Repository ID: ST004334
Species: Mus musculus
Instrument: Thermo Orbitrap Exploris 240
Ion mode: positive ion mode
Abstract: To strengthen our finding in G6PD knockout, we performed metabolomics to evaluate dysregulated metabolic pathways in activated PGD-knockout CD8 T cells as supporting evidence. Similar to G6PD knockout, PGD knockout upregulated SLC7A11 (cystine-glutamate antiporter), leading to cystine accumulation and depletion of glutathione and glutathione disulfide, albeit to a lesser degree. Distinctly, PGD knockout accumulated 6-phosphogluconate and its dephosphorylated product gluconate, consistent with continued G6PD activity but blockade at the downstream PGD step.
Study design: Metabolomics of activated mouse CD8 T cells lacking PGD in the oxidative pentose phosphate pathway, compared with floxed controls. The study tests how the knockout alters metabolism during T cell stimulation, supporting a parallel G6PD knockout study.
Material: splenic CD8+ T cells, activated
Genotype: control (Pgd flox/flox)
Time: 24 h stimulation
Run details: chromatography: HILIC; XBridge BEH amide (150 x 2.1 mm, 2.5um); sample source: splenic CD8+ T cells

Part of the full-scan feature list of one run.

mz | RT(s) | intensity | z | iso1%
258.170 | 152 | 1.2e5 | - | -
225.148 | 152 | 1.2e5 | - | -
171.138 | 152 | 1.1e5 | - | -
247.226 | 152 | 1.0e5 | - | -
295.190 | 152 | 9.4e4 | - | -
286.238 | 152 | 9.0e4 | - | -
153.127 | 152 | 8.2e4 | - | -
149.132 | 152 | 7.3e4 | - | -
284.186 | 152 | 7.0e4 | - | -
158.154 | 153 | 7.5e5 | - | -
400.306 | 153 | 4.5e5 | - | -
652.295 | 153 | 3.9e5 | - | -
610.490 | 153 | 3.8e5 | 1 | 34
226.159 | 153 | 3.5e5 | - | -
524.453 | 153 | 2.8e5 | - | -
768.554 | 153 | 2.5e5 | 1 | 54
472.364 | 153 | 2.3e5 | - | -
199.133 | 153 | 2.3e5 | - | -
554.177 | 153 | 2.3e5 | 1 | 45
628.195 | 153 | 2.1e5 | 1 | 49
237.148 | 153 | 1.9e5 | - | -
204.174 | 153 | 1.7e5 | - | -
291.253 | 153 | 1.7e5 | - | -
308.280 | 153 | 1.6e5 | - | -
244.154 | 153 | 1.6e5 | - | -
463.131 | 153 | 1.6e5 | - | -
694.455 | 153 | 1.4e5 | - | -
216.159 | 153 | 1.4e5 | - | -
225.185 | 153 | 1.4e5 | - | -
794.571 | 153 | 1.3e5 | - | -
267.159 | 153 | 1.2e5 | - | -
254.248 | 153 | 1.2e5 | - | -
223.169 | 153 | 1.2e5 | - | -
155.107 | 153 | 1.0e5 | - | -
239.200 | 153 | 1.0e5 | - | -
332.207 | 153 | 9.7e4 | - | -
792.555 | 153 | 9.6e4 | - | -
139.112 | 153 | 9.5e4 | - | -
283.190 | 153 | 9.3e4 | - | -
179.106 | 153 | 9.3e4 | - | -
272.222 | 153 | 8.4e4 | - | -
316.248 | 153 | 8.0e4 | - | -
304.212 | 153 | 7.6e4 | - | -
256.190 | 153 | 7.4e4 | - | -
330.264 | 153 | 7.3e4 | - | -
358.259 | 153 | 6.7e4 | - | -
206.154 | 153 | 6.6e4 | - | -
237.185 | 153 | 6.6e4 | - | -
281.138 | 154 | 6.8e5 | 1 | 13
532.327 | 154 | 4.2e5 | 1 | 31
397.201 | 154 | 3.4e5 | 1 | 27
295.118 | 154 | 3.1e5 | - | -
171.101 | 154 | 2.8e5 | - | -
453.168 | 154 | 2.8e5 | - | -
654.516 | 154 | 2.7e5 | - | -
553.328 | 154 | 2.0e5 | - | -
227.658 | 154 | 1.9e5 | - | -
367.132 | 154 | 1.8e5 | - | -
125.096 | 154 | 1.6e5 | - | -
185.117 | 154 | 1.5e5 | - | -
335.279 | 154 | 1.3e5 | - | -
744.555 | 154 | 1.2e5 | - | -
169.086 | 154 | 1.2e5 | - | -
209.117 | 154 | 1.1e5 | - | -
239.128 | 154 | 1.1e5 | - | -
153.091 | 154 | 1.1e5 | - | -
200.164 | 154 | 9.9e4 | - | -
767.564 | 154 | 9.6e4 | - | -
300.290 | 154 | 9.0e4 | - | -
346.223 | 154 | 8.6e4 | - | -
192.138 | 154 | 8.5e4 | - | -
488.695 | 154 | 8.4e4 | - | -
253.143 | 154 | 7.0e4 | - | -
157.086 | 154 | 6.7e4 | - | -
510.437 | 155 | 5.3e5 | 1 | 28
529.328 | 155 | 5.1e5 | 1 | 33
502.281 | 155 | 5.1e5 | 1 | 35
626.485 | 155 | 4.9e5 | 1 | 36
204.105 | 155 | 2.9e5 | - | -
357.049 | 155 | 2.5e5 | - | -
177.091 | 155 | 2.2e5 | - | -
239.163 | 155 | 1.8e5 | - | -
536.212 | 155 | 1.8e5 | - | -
135.080 | 155 | 1.7e5 | - | -
127.112 | 155 | 1.6e5 | - | -
530.312 | 155 | 1.6e5 | - | -
228.159 | 155 | 1.5e5 | - | -
212.149 | 155 | 1.4e5 | - | -
502.711 | 155 | 1.4e5 | - | -
288.180 | 155 | 1.4e5 | - | -
780.570 | 155 | 1.3e5 | 1 | 49
504.710 | 155 | 1.3e5 | - | -
167.106 | 155 | 1.3e5 | - | -
746.571 | 155 | 1.2e5 | - | -
241.184 | 155 | 1.1e5 | - | -
211.169 | 155 | 1.1e5 | - | -
410.348 | 155 | 1.0e5 | - | -
285.210 | 155 | 9.5e4 | - | -
191.164 | 155 | 8.8e4 | - | -
486.265 | 155 | 8.5e4 | - | -
280.191 | 155 | 8.4e4 | - | -
474.286 | 155 | 8.3e4 | - | -
344.243 | 155 | 6.9e4 | - | -
372.259 | 155 | 6.4e4 | - | -
183.101 | 156 | 4.8e5 | - | -
413.779 | 156 | 4.5e5 | - | -
396.332 | 156 | 3.5e5 | - | -
165.091 | 156 | 3.1e5 | - | -
415.777 | 156 | 2.9e5 | - | -
411.781 | 156 | 2.6e5 | - | -
554.463 | 156 | 2.5e5 | - | -
399.763 | 156 | 2.5e5 | - | -
527.312 | 156 | 2.2e5 | 1 | 32
151.123 | 156 | 2.0e5 | - | -
401.761 | 156 | 1.8e5 | - | -
209.165 | 156 | 1.6e5 | - | -
568.479 | 156 | 1.6e5 | - | -
197.153 | 156 | 1.5e5 | - | -
606.291 | 156 | 1.4e5 | - | -
162.128 | 156 | 1.3e5 | - | -
397.765 | 156 | 1.3e5 | - | -
417.810 | 156 | 1.2e5 | - | -
318.227 | 156 | 1.2e5 | - | -
215.164 | 156 | 1.1e5 | - | -
674.317 | 156 | 1.1e5 | - | -
419.808 | 156 | 1.1e5 | - | -
718.539 | 156 | 9.8e4 | - | -
430.806 | 156 | 9.6e4 | - | -
127.075 | 156 | 7.4e4 | - | -
372.348 | 156 | 7.0e4 | - | -
360.239 | 156 | 7.0e4 | - | -
310.830 | 157 | 7.3e5 | - | -
242.211 | 157 | 5.8e5 | - | -
387.193 | 157 | 5.7e5 | - | -
445.234 | 157 | 5.5e5 | 1 | 24
308.832 | 157 | 5.3e5 | - | -
228.196 | 157 | 4.9e5 | - | -
328.877 | 157 | 3.8e5 | - | -
258.206 | 157 | 3.8e5 | - | -
211.133 | 157 | 3.1e5 | - | -
192.102 | 157 | 3.1e5 | - | -
312.828 | 157 | 3.0e5 | - | -
326.879 | 157 | 2.8e5 | - | -
290.196 | 157 | 2.5e5 | - | -
262.165 | 157 | 2.5e5 | - | -
246.170 | 157 | 2.0e5 | - | -
564.244 | 157 | 2.0e5 | - | -
341.872 | 157 | 2.0e5 | - | -
486.285 | 157 | 1.7e5 | - | -
454.375 | 157 | 1.7e5 | - | -
339.874 | 157 | 1.7e5 | - | -
234.133 | 157 | 1.6e5 | - | -
330.875 | 157 | 1.5e5 | - | -
546.400 | 157 | 1.5e5 | - | -
196.154 | 157 | 1.4e5 | - | -
229.143 | 157 | 1.3e5 | - | -
121.101 | 157 | 1.3e5 | - | -
183.138 | 157 | 1.3e5 | - | -
302.196 | 157 | 1.3e5 | - | -
244.190 | 157 | 1.1e5 | - | -
302.233 | 157 | 1.1e5 | - | -
260.185 | 157 | 1.0e5 | - | -
366.249 | 157 | 1.0e5 | - | -
225.928 | 157 | 9.9e4 | - | -
314.862 | 157 | 9.9e4 | - | -
310.003 | 157 | 9.5e4 | - | -
343.870 | 157 | 9.2e4 | - | -
312.002 | 157 | 8.6e4 | - | -
328.842 | 157 | 8.4e4 | - | -
417.776 | 157 | 8.2e4 | - | -
400.935 | 157 | 7.6e4 | - | -
248.201 | 157 | 7.6e4 | - | -
260.222 | 157 | 7.5e4 | - | -
312.863 | 157 | 7.1e4 | - | -
288.217 | 157 | 6.6e4 | - | -
237.946 | 158 | 6.1e5 | - | -
239.944 | 158 | 5.7e5 | - | -
500.304 | 158 | 4.0e5 | - | -
367.115 | 158 | 3.9e5 | - | -
274.201 | 158 | 3.2e5 | - | -
224.186 | 158 | 2.4e5 | - | -
440.359 | 158 | 2.4e5 | - | -
310.201 | 158 | 2.3e5 | - | -
265.977 | 158 | 1.6e5 | - | -
482.294 | 158 | 1.5e5 | - | -
144.138 | 158 | 1.4e5 | - | -
474.250 | 158 | 1.2e5 | - | -
223.930 | 158 | 1.0e5 | - | -
598.490 | 158 | 9.4e4 | - | -
438.128 | 158 | 8.9e4 | - | -
241.942 | 158 | 8.7e4 | - | -
348.238 | 158 | 8.7e4 | - | -
218.154 | 158 | 8.2e4 | - | -
254.175 | 158 | 8.1e4 | - | -
392.265 | 158 | 8.0e4 | - | -
376.269 | 158 | 7.2e4 | - | -
349.015 | 158 | 6.8e4 | - | -
278.175 | 159 | 1.6e5 | - | -
360.311 | 159 | 1.3e5 | - | -
464.283 | 159 | 1.2e5 | - | -
